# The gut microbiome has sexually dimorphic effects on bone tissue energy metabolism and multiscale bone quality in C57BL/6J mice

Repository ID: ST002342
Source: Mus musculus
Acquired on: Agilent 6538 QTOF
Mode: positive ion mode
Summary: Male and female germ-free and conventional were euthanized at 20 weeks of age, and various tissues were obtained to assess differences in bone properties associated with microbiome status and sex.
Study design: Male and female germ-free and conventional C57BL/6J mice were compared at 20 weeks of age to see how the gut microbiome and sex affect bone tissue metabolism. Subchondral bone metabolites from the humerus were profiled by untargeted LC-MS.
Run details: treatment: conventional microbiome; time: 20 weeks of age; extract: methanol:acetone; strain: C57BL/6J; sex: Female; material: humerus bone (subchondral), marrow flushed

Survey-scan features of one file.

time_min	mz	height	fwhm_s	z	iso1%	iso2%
2.85	217.097	9.3e3	8	-	-	-
2.85	291.062	8.8e3	15	-	-	-
2.85	934.572	7.2e3	8	-	-	-
2.85	595.332	6.3e3	15	-	-	-
2.87	358.176	1.6e4	18	-	-	-
2.89	205.063	7.9e5	19	1	6	1
2.89	437.227	5.1e5	11	1	21	4
2.89	312.021	2.0e4	18	-	-	-
2.89	498.309	1.7e4	10	-	-	-
2.89	415.250	1.0e4	8	-	-	-
2.89	397.001	8.9e3	12	-	-	-
2.89	460.307	8.6e3	8	-	-	-
2.91	453.201	6.6e4	11	1	22	10
2.91	432.274	5.1e4	11	1	20	-
2.91	541.833	2.0e4	15	-	-	-
2.94	437.190	1.5e4	18	-	-	-
2.96	266.068	3.6e4	14	-	-	-
2.96	159.025	1.0e4	18	-	-	-
2.96	147.087	9.3e3	49	-	-	-
2.96	221.035	6.7e3	15	-	-	-
2.98	291.133	1.4e5	19	1	12	-
2.98	124.152	3.8e4	29	-	-	-
2.98	112.046	1.8e4	16	-	-	-
2.98	344.164	1.7e4	12	-	-	-
3.00	138.097	1.5e5	48	-	-	-
3.00	152.115	1.9e4	75	-	-	-
3.00	139.104	1.5e4	71	-	-	-
3.00	166.128	1.5e4	33	-	-	-
3.00	217.103	1.0e4	34	-	-	-
3.03	124.082	1.4e6	30	1	8	-
3.03	541.841	2.0e4	15	-	-	-
3.03	977.592	8.2e3	15	-	-	-
3.05	544.313	5.8e4	16	2	60	-
3.05	244.072	4.3e4	12	-	-	-
3.05	552.302	2.2e4	14	2	50	-
3.05	320.090	2.0e4	14	-	-	-
3.05	497.812	7.8e3	14	-	-	-
3.05	148.127	6.3e3	11	-	-	-
3.07	385.171	9.6e3	7	-	-	-
3.07	519.823	8.1e3	14	-	-	-
3.07	567.253	6.6e3	5	-	-	-
3.09	476.299	2.9e4	11	1	25	-
3.09	357.143	2.7e4	10	-	-	-
3.09	371.159	2.3e4	11	-	-	-
3.09	553.234	1.7e4	10	-	-	-
3.09	539.222	1.5e4	11	-	-	-
3.09	627.308	8.3e3	25	-	-	-
3.09	525.205	7.0e3	8	-	-	-
3.12	481.253	4.1e5	11	1	22	4
3.12	497.230	6.9e4	11	1	23	11
3.12	520.315	1.7e4	12	2	55	-
3.12	343.126	1.0e4	11	-	-	-
3.12	504.328	8.1e3	10	-	-	-
3.14	157.140	7.4e3	18	-	-	-
3.16	563.853	7.1e3	11	-	-	-
3.19	598.391	9.7e3	12	-	-	-
3.21	139.100	1.0e4	10	-	-	-
3.23	522.300	5.6e4	15	2	54	-
3.23	530.287	9.9e3	12	-	-	-
3.23	120.078	6.7e3	40	-	-	-
3.23	521.252	6.4e3	8	-	-	-
3.25	116.106	4.2e4	53	-	-	-
3.25	134.093	1.7e4	48	-	-	-
3.25	574.315	1.3e4	14	2	58	-
3.25	431.002	8.0e3	7	-	-	-
3.28	566.325	3.8e4	15	2	64	-
3.28	156.100	1.8e4	14	-	-	-
3.28	584.377	6.9e3	14	-	-	-
3.30	352.988	8.8e3	33	-	-	-
3.32	295.033	2.7e4	30	-	-	-
3.32	542.327	1.8e4	15	2	57	-
3.34	431.010	9.3e3	16	-	-	-
3.37	525.285	2.7e5	12	-	-	-
3.37	526.282	6.8e4	11	1	22	-
3.37	105.951	6.5e4	87	-	-	-
3.37	541.259	5.1e4	11	1	29	-
3.37	363.016	2.6e4	31	-	-	-
3.37	104.175	1.3e4	31	-	-	-
3.37	520.323	9.3e3	15	-	-	-
3.37	498.992	9.2e3	27	-	-	-
3.41	103.952	1.4e5	86	-	-	-
3.41	544.313	5.9e4	14	2	61	-
3.41	150.123	2.7e4	106	-	-	-
3.41	620.402	7.8e3	12	2	75	-
3.44	552.302	1.5e4	15	2	65	-
3.46	362.924	7.5e3	26	-	-	-
3.48	596.325	9.4e3	12	2	67	-
3.48	200.950	7.4e3	19	-	-	-
3.50	588.343	1.8e4	14	2	65	-
3.50	566.880	7.6e3	14	-	-	-
3.50	565.275	6.6e3	8	-	-	-
3.50	106.062	6.3e3	75	-	-	-
3.53	567.327	1.1e4	12	-	-	-
3.53	430.908	9.2e3	26	-	-	-
3.53	200.945	9.1e3	15	-	-	-
3.55	158.959	1.9e4	30	-	-	-
3.55	608.866	7.2e3	12	-	-	-
3.57	226.948	6.7e4	29	-	-	-
3.57	137.110	1.7e4	63	-	-	-
3.57	242.922	1.2e4	19	-	-	-
3.57	572.325	7.8e3	11	2	65	-
3.59	585.277	5.3e4	8	1	26	11
3.59	574.315	2.2e4	12	2	56	-
3.59	564.349	1.7e4	8	2	47	-
3.62	569.309	1.8e5	10	1	25	7
3.62	566.325	5.4e4	14	2	64	-
3.62	637.295	1.1e4	7	-	-	-
3.64	122.095	4.3e5	78	-	-	-
3.64	136.110	7.9e4	87	-	-	-
3.64	108.077	4.5e4	45	1	10	-
3.64	148.110	1.7e4	131	-	-	-
3.64	121.086	1.3e4	78	-	-	-
3.64	365.100	9.2e3	10	-	-	-
3.64	214.197	7.3e3	12	-	-	-
3.64	642.415	7.0e3	12	2	95	-
3.64	107.070	6.5e3	69	-	-	-
3.66	216.918	3.9e4	29	-	-	-
3.66	284.179	1.9e4	5	-	-	-
3.66	218.915	1.2e4	30	-	-	-
3.66	610.352	9.5e3	10	2	49	-
3.69	120.101	1.6e5	34	1	7	-
3.69	103.092	1.5e4	30	-	-	-
3.69	206.890	1.5e4	11	-	-	-
3.71	208.886	9.7e3	14	-	-	-
3.71	256.818	8.3e3	10	-	-	-
3.73	586.354	6.6e3	12	-	-	-
3.75	104.104	4.0e6	29	1	5	-
3.80	217.185	1.1e4	10	-	-	-
3.82	266.068	4.8e4	37	-	-	-
3.82	588.343	2.7e4	14	2	62	-
3.82	596.325	1.4e4	10	2	70	-
3.82	158.114	1.3e4	12	-	-	-
3.84	120.097	1.0e5	10	-	-	-
3.84	218.170	4.3e4	10	1	12	-
3.84	160.127	1.8e4	54	-	-	-
3.87	613.328	7.9e4	10	1	36	7
3.89	629.305	4.9e4	10	1	30	-
3.89	112.895	2.8e4	25	-	-	-
3.91	232.891	1.8e4	27	-	-	-
3.91	114.891	1.5e4	23	-	-	-
3.93	234.891	7.9e3	25	-	-	-
3.96	314.187	6.3e3	12	-	-	-
3.98	226.158	6.4e3	10	-	-	-
4.00	610.352	2.3e4	11	2	65	-
4.00	618.343	2.1e4	10	2	74	-
4.00	626.324	7.1e3	5	-	-	-
4.03	116.102	2.3e4	15	-	-	-
4.05	132.075	2.8e4	15	-	-	-
4.05	176.035	1.8e4	12	-	-	-
4.05	192.010	1.1e4	12	-	-	-
4.12	169.983	1.1e5	12	-	-	-
4.12	340.176	1.5e4	11	2	38	-
4.12	126.019	9.9e3	8	-	-	-
4.14	657.363	5.6e4	11	1	35	8
4.14	673.330	5.4e4	10	1	33	15
4.14	185.958	4.3e4	26	-	-	-
4.14	148.000	7.4e3	11	-	-	-
4.14	237.966	7.1e3	7	-	-	-
4.16	305.957	1.8e4	20	-	-	-
4.21	640.354	1.9e4	11	2	76	-
4.21	632.362	1.4e4	10	2	76	-
4.21	648.343	1.0e4	8	2	61	-
4.23	120.097	8.9e4	35	-	-	-
4.25	226.948	2.7e4	37	-	-	-
4.28	112.046	4.9e4	41	-	-	-
4.30	282.043	2.4e4	41	-	-	-
4.30	106.948	7.5e3	37	-	-	-
4.32	102.127	2.1e5	41	1	7	-
4.32	242.922	2.3e4	20	-	-	-
4.32	167.152	1.1e4	35	-	-	-
4.32	122.160	6.5e3	11	-	-	-
4.37	701.385	2.3e4	10	1	34	-
4.37	362.189	1.9e4	7	-	-	-
4.39	717.353	5.6e4	8	1	38	16
4.39	201.928	2.4e4	19	-	-	-
4.39	258.896	1.5e4	15	-	-	-
4.39	662.366	1.4e4	10	2	79	-
4.39	670.356	1.4e4	8	1	48	-
4.39	321.928	1.2e4	23	-	-	-
4.39	174.934	6.4e3	18	-	-	-
4.39	362.685	6.3e3	7	-	-	-
4.41	122.923	2.6e4	14	-	-	-
4.46	162.109	2.5e4	7	-	-	-
4.46	104.222	1.7e4	7	-	-	-
4.46	162.123	1.7e4	94	-	-	-
4.46	158.114	1.4e4	8	-	-	-
4.46	217.185	1.2e4	5	-	-	-
4.46	328.009	1.2e4	7	-	-	-
4.46	104.282	1.2e4	8	-	-	-
4.46	101.058	9.9e3	19	-	-	-
4.46	312.033	8.7e3	5	-	-	-
4.46	104.417	6.7e3	8	-	-	-
4.48	132.075	1.3e5	7	1	6	-
4.48	232.149	1.0e5	7	1	10	-
4.48	218.170	7.7e4	7	1	13	-
4.48	132.099	6.4e4	7	-	-	-
4.48	176.062	4.4e4	7	-	-	-
4.48	192.010	3.7e4	8	-	-	-
4.48	192.034	3.0e4	8	-	-	-
4.48	176.035	2.9e4	8	-	-	-
4.48	188.065	2.7e4	7	-	-	-
4.48	208.007	1.8e4	5	-	-	-
4.48	207.982	1.4e4	8	-	-	-
4.48	137.057	1.0e4	8	-	-	-
4.48	139.121	9.8e3	15	-	-	-
4.48	155.067	8.5e3	5	-	-	-
4.48	249.058	6.5e3	7	-	-	-
4.48	146.056	6.4e3	15	-	-	-
4.50	332.198	5.5e4	7	1	16	-
4.50	192.121	4.9e4	8	-	-	-
4.50	176.159	1.2e4	7	-	-	-
4.50	304.171	8.8e3	7	-	-	-
4.53	166.083	1.7e4	8	-	-	-
4.53	226.022	1.7e4	8	-	-	-
4.53	242.012	1.6e4	11	-	-	-
4.53	205.153	1.4e4	10	-	-	-
4.53	241.996	1.2e4	7	-	-	-
4.53	262.157	1.1e4	8	-	-	-
4.53	162.047	8.5e3	18	-	-	-
4.55	226.037	2.1e4	10	-	-	-
4.55	210.048	1.9e4	19	-	-	-
4.57	684.376	1.0e4	5	2	80	-
4.57	692.369	9.3e3	8	-	-	-
4.59	114.891	1.1e4	37	-	-	-
4.62	761.388	2.8e4	11	1	40	-
4.64	384.196	3.9e4	10	2	37	-
4.64	745.408	2.8e4	8	1	39	-
4.64	392.186	2.2e4	7	2	31	-
4.66	136.045	2.5e4	8	-	-	-
4.66	154.056	2.3e4	7	-	-	-
4.66	214.136	6.4e3	14	-	-	-
4.68	170.028	3.8e4	7	-	-	-
4.68	378.200	8.0e3	14	-	-	-
4.68	208.112	7.0e3	7	-	-	-
4.71	120.078	2.7e5	10	1	11	-
4.71	376.187	1.1e5	12	1	17	-
4.71	103.053	5.2e4	10	1	13	-
4.71	182.075	1.4e4	10	-	-	-
4.71	203.135	1.3e4	8	-	-	-
4.71	107.045	1.3e4	10	-	-	-
4.71	147.041	1.2e4	8	-	-	-
4.71	387.277	8.3e3	18	-	-	-
4.71	229.149	7.3e3	15	-	-	-
4.73	136.074	6.9e4	11	1	12	-
4.73	123.042	3.7e4	11	-	-	-
4.73	165.050	3.0e4	10	-	-	-
4.73	226.043	2.5e4	12	-	-	-
4.73	119.048	1.9e4	11	-	-	-
4.73	131.046	8.9e3	8	-	-	-
4.75	172.130	7.5e4	10	-	-	-
4.75	706.395	7.7e3	7	2	66	-
4.75	585.369	6.8e3	5	-	-	-
4.77	752.547	1.0e4	12	-	-	-
4.77	354.204	9.3e3	8	-	-	-
4.77	698.404	8.7e3	8	2	75	-
4.77	748.516	8.7e3	8	-	-	-
4.77	205.063	7.8e3	46	-	-	-
4.77	347.287	7.3e3	8	-	-	-
4.80	100.109	5.9e4	54	-	-	-
4.80	365.293	3.8e4	8	1	27	-
4.80	792.543	2.6e4	8	-	-	-
4.80	174.143	1.9e4	29	-	-	-
4.80	724.516	1.5e4	10	1	44	-
4.80	814.527	9.1e3	10	1	61	-
4.80	356.223	6.5e3	8	-	-	-
4.80	746.501	6.5e3	8	-	-	-
4.82	768.544	2.3e4	8	1	43	-
4.82	764.510	1.3e4	10	1	45	-
4.82	790.527	1.3e4	8	1	37	-
4.82	485.351	1.0e4	7	-	-	-
4.82	288.209	8.6e3	10	-	-	-
4.84	137.106	1.3e4	132	-	-	-
4.84	271.960	7.2e3	14	-	-	-
4.84	192.020	6.8e3	18	-	-	-
4.87	406.214	5.3e4	7	2	35	-
4.87	152.115	1.5e4	104	-	-	-
4.87	766.531	6.6e3	14	1	51	-
4.87	229.976	6.5e3	18	-	-	-
4.89	789.433	2.5e4	8	1	43	12
4.89	214.003	1.7e4	19	-	-	-
4.89	805.411	1.2e4	8	-	-	-
4.89	740.507	6.4e3	14	-	-	-
4.89	812.513	6.3e3	8	-	-	-
4.91	124.086	1.7e6	23	1	8	-
4.91	744.545	9.3e3	8	-	-	-
4.91	102.053	8.2e3	22	-	-	-
4.93	138.101	1.2e5	42	1	11	-
4.93	164.024	2.9e4	14	-	-	-
4.93	274.196	7.7e3	18	-	-	-
4.96	179.997	1.3e4	15	-	-	-
4.96	166.128	1.1e4	108	-	-	-
5.12	428.227	3.6e4	7	2	39	-
5.12	833.464	1.9e4	8	1	45	-
5.12	150.012	1.1e4	20	-	-	-
5.12	849.434	9.5e3	7	1	43	-
5.14	436.209	1.2e4	5	-	-	-
5.18	116.069	3.0e4	15	-	-	-
5.18	154.021	6.5e3	14	-	-	-
5.21	160.031	2.8e4	14	-	-	-
5.21	194.112	2.4e4	14	-	-	-
5.21	138.048	7.9e3	10	-	-	-
5.21	176.002	6.7e3	12	-	-	-
5.23	836.531	8.1e3	23	1	55	-
5.25	812.533	6.6e3	29	1	56	-
5.30	112.895	9.6e3	19	-	-	-
5.34	458.228	8.7e3	8	-	-	-
5.37	450.237	3.6e4	8	2	40	-
5.37	877.485	1.1e4	8	1	52	-
5.39	158.114	1.4e4	15	-	-	-
5.46	144.099	3.0e4	14	-	-	-
5.48	191.038	2.6e4	20	1	9	-
5.48	207.010	6.4e3	16	-	-	-
5.50	130.048	6.8e3	25	-	-	-
5.55	118.082	3.9e5	15	1	6	-
5.55	140.066	4.7e4	12	1	6	-
5.55	156.039	3.1e4	16	-	-	-
5.55	257.141	1.1e4	10	-	-	-
5.59	480.239	9.0e3	8	2	43	-
5.59	921.511	7.8e3	7	1	55	-
5.59	466.326	6.6e3	10	1	34	-
5.59	464.308	6.6e3	8	-	-	-
5.61	472.247	3.5e4	8	2	51	-
5.61	438.289	1.9e4	10	1	22	-
5.61	548.264	6.6e3	15	-	-	-
5.66	526.282	3.7e4	11	1	31	-
5.66	502.284	2.0e4	12	1	29	-
5.71	480.300	1.3e4	10	1	28	-
5.73	482.314	3.2e4	11	1	28	-
5.73	504.297	1.1e4	10	-	-	-
5.73	478.282	8.5e3	12	-	-	-
5.80	627.526	1.2e4	14	1	39	-
5.80	909.534	1.1e4	14	1	56	27
5.80	139.100	8.0e3	7	-	-	-
5.80	192.097	6.5e3	12	-	-	-
5.84	494.264	3.9e4	8	2	45	-
5.84	502.253	1.0e4	7	-	-	-
5.84	310.016	6.6e3	31	-	-	-
5.89	471.122	1.0e4	14	-	-	-
5.89	449.146	1.0e4	14	1	27	-
5.91	138.101	8.3e4	91	-	-	-
5.91	395.097	2.0e4	14	1	18	-
5.93	451.160	2.7e5	18	-	-	-
5.93	473.140	2.4e5	16	1	22	4
5.93	452.158	5.6e4	18	1	19	-
5.93	553.079	1.7e4	16	1	23	41
5.93	901.308	1.3e4	12	1	45	-
5.93	511.098	1.1e4	18	1	23	-
5.93	580.097	6.4e3	18	-	-	-
5.96	495.123	6.9e4	16	1	22	4
5.96	489.113	1.9e4	16	-	-	-
5.96	923.294	1.5e4	12	1	50	-
5.96	496.215	1.2e4	14	-	-	-
5.96	945.277	9.0e3	12	1	48	-
5.96	611.039	7.2e3	18	-	-	-
5.96	967.256	6.5e3	12	1	38	-
5.98	856.574	8.0e3	7	-	-	-
6.00	834.589	3.2e4	7	1	50	25
6.00	830.555	2.2e4	8	1	54	-
6.00	832.571	1.9e4	8	1	60	-
6.02	806.556	1.1e5	7	1	52	28
6.02	810.591	3.3e4	10	1	57	22
6.02	828.542	2.4e4	7	1	55	-
6.02	548.101	7.8e3	15	-	-	-
6.05	782.559	7.2e4	11	1	50	-
6.05	804.542	2.2e4	7	-	-	-
6.07	516.277	4.1e4	7	2	47	-
6.07	768.583	1.7e4	8	1	54	44
6.09	786.592	4.9e4	7	1	50	-
6.09	784.574	2.9e4	11	1	43	-
6.09	788.602	2.1e4	7	1	44	-
6.09	124.183	7.5e3	12	-	-	-
6.09	124.191	6.4e3	45	-	-	-
6.11	780.546	2.0e4	10	1	64	-
6.11	772.609	8.4e3	7	-	-	-
6.14	760.572	1.4e5	5	1	45	-
6.14	758.560	1.1e5	7	1	46	-
6.16	746.596	3.6e4	7	1	44	-
6.16	744.582	2.4e4	7	-	-	-
6.16	732.542	2.3e4	7	1	48	-
6.16	748.612	1.6e4	7	-	-	-
6.16	139.104	9.5e3	29	-	-	-
6.16	754.523	7.7e3	7	-	-	-
6.18	734.557	2.3e5	7	1	43	12
6.18	756.540	5.7e4	7	1	44	-
6.18	478.320	1.4e4	10	1	32	-
6.18	814.497	8.4e3	7	-	-	-
6.18	718.565	8.3e3	5	-	-	-
6.21	720.580	7.1e4	7	1	34	14
6.21	742.562	1.9e4	7	1	46	-
6.23	707.532	6.9e3	5	-	-	-
6.25	174.143	1.6e4	12	-	-	-
6.27	256.127	7.3e3	7	-	-	-
6.32	538.293	2.9e4	10	2	70	-
6.43	135.923	8.8e3	89	-	-	-
6.48	164.925	1.9e4	127	-	-	-
6.50	560.300	3.1e4	8	2	68	-
6.57	813.673	5.9e4	7	1	50	-
6.57	815.688	3.1e4	8	1	47	13
6.57	398.332	6.9e3	7	-	-	-
6.59	811.661	3.4e4	7	1	50	-
